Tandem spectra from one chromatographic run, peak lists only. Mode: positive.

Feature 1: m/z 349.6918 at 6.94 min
159.172 63 / 171.164 24 / 173.188 34 / 183.140 45 / 187.116 25 / 205.166 100 / 215.173 78 / 261.158 43 / 289.089 28 / 331.101 39

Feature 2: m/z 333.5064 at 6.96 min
152.811 9 / 171.164 100 / 199.067 12 / 227.148 11 / 256.992 12 / 261.242 12 / 263.273 12 / 279.214 24 / 297.291 34 / 315.200 30

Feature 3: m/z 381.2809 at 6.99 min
169.221 18 / 175.086 17 / 197.209 45 / 199.192 25 / 205.185 18 / 215.174 61 / 225.146 30 / 243.158 100 / 261.153 53 / 275.191 22

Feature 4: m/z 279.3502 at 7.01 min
149.153 81 / 191.152 6 / 201.161 10 / 205.069 30 / 219.133 100 / 261.252 4

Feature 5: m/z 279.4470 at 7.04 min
149.108 100 / 167.085 7 / 200.960 6 / 205.117 51 / 213.273 5 / 219.162 86 / 225.179 5 / 261.160 8

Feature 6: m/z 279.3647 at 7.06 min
149.118 61 / 201.141 7 / 203.242 5 / 205.115 36 / 209.211 8 / 219.133 100 / 261.135 14

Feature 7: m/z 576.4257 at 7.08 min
177.115 23 / 288.103 16 / 306.165 100 / 324.165 36 / 558.259 7

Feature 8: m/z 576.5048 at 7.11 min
177.101 21 / 195.125 7 / 274.217 8 / 288.148 12 / 306.154 100 / 324.198 27 / 429.245 5 / 558.373 11

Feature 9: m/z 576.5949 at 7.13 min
177.141 19 / 274.176 10 / 288.147 23 / 306.121 100 / 324.168 35 / 429.250 12 / 558.343 11

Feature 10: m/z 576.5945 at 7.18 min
177.143 24 / 274.149 9 / 288.130 25 / 306.142 100 / 324.129 24 / 429.277 44 / 558.351 38

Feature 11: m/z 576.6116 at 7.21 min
177.119 22 / 195.152 5 / 274.172 26 / 288.106 14 / 306.168 100 / 324.146 28 / 429.281 85 / 447.246 5 / 558.332 73

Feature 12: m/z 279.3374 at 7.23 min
149.137 65 / 163.148 7 / 191.099 5 / 201.108 14 / 205.136 43 / 219.133 100 / 221.055 4 / 261.148 5

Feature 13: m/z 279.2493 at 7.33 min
149.130 100 / 201.023 8 / 205.219 33 / 219.133 86 / 223.164 4

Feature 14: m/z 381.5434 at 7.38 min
181.161 28 / 197.180 52 / 199.192 30 / 215.167 100 / 219.235 48 / 243.162 93 / 261.229 82 / 275.185 31 / 336.203 40 / 363.236 48

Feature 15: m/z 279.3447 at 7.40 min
149.097 77 / 201.124 14 / 205.075 33 / 219.145 100 / 249.117 5 / 261.239 12

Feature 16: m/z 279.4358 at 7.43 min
123.113 5 / 149.112 100 / 201.075 6 / 205.119 64 / 219.136 55 / 261.230 6 / 262.179 5

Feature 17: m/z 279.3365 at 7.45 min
149.135 86 / 165.211 4 / 201.155 23 / 205.115 34 / 219.136 100 / 223.166 5 / 261.203 13

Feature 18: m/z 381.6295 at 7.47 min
181.153 40 / 187.218 55 / 215.201 49 / 219.215 50 / 229.212 43 / 243.223 100 / 261.216 37 / 275.190 58 / 349.211 25 / 364.141 26

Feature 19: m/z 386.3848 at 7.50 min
189.231 5 / 263.138 10 / 281.163 9 / 297.181 100 / 298.187 5 / 299.200 36 / 304.904 5 / 322.205 6 / 340.236 33 / 368.215 7

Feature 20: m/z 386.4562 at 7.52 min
217.203 6 / 229.213 4 / 247.166 4 / 279.176 16 / 281.191 8 / 297.180 100 / 299.184 38 / 322.220 4 / 340.225 42 / 368.191 11

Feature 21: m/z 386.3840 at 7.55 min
199.127 5 / 201.200 5 / 247.234 5 / 279.246 7 / 281.155 12 / 297.178 100 / 299.194 34 / 340.260 37 / 351.178 5 / 368.217 9

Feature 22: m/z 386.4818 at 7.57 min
253.144 5 / 263.240 12 / 279.204 14 / 281.217 10 / 297.174 100 / 299.185 34 / 322.178 9 / 340.251 37 / 351.244 6 / 368.225 18

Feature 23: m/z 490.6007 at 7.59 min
147.146 19 / 164.162 15 / 165.193 23 / 225.077 21 / 231.154 28 / 255.219 45 / 273.187 44 / 275.164 26 / 309.205 100 / 344.249 16

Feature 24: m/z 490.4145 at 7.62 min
147.165 30 / 225.136 26 / 228.971 18 / 231.112 28 / 243.192 17 / 255.161 37 / 273.197 71 / 275.257 22 / 293.217 17 / 309.172 100

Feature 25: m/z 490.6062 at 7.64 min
164.166 18 / 191.197 29 / 225.105 28 / 231.207 20 / 255.208 64 / 257.178 16 / 273.168 95 / 275.226 18 / 291.133 19 / 309.198 100

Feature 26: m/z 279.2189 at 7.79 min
149.124 81 / 201.103 11 / 205.122 37 / 219.134 100 / 223.128 5 / 233.226 5

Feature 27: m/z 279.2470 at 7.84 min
149.131 100 / 166.179 6 / 191.095 5 / 201.094 23 / 205.070 17 / 219.136 84 / 243.195 7 / 261.321 6

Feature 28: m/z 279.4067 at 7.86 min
149.133 96 / 201.120 18 / 205.128 36 / 219.143 100 / 261.214 8

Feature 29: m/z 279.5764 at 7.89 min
144.179 4 / 149.124 78 / 201.186 8 / 205.133 47 / 219.142 100 / 261.256 4

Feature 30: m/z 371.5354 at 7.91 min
129.164 100 / 147.152 49 / 241.182 17 / 255.273 4 / 259.251 51 / 343.211 5 / 353.268 11 / 355.136 13

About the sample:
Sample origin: Chlosyne lacinia
Sample: method: positive mode, ion trap; material: feces; extract: methanol:water 7:3
Study: C.lacinia e T. diversifolia
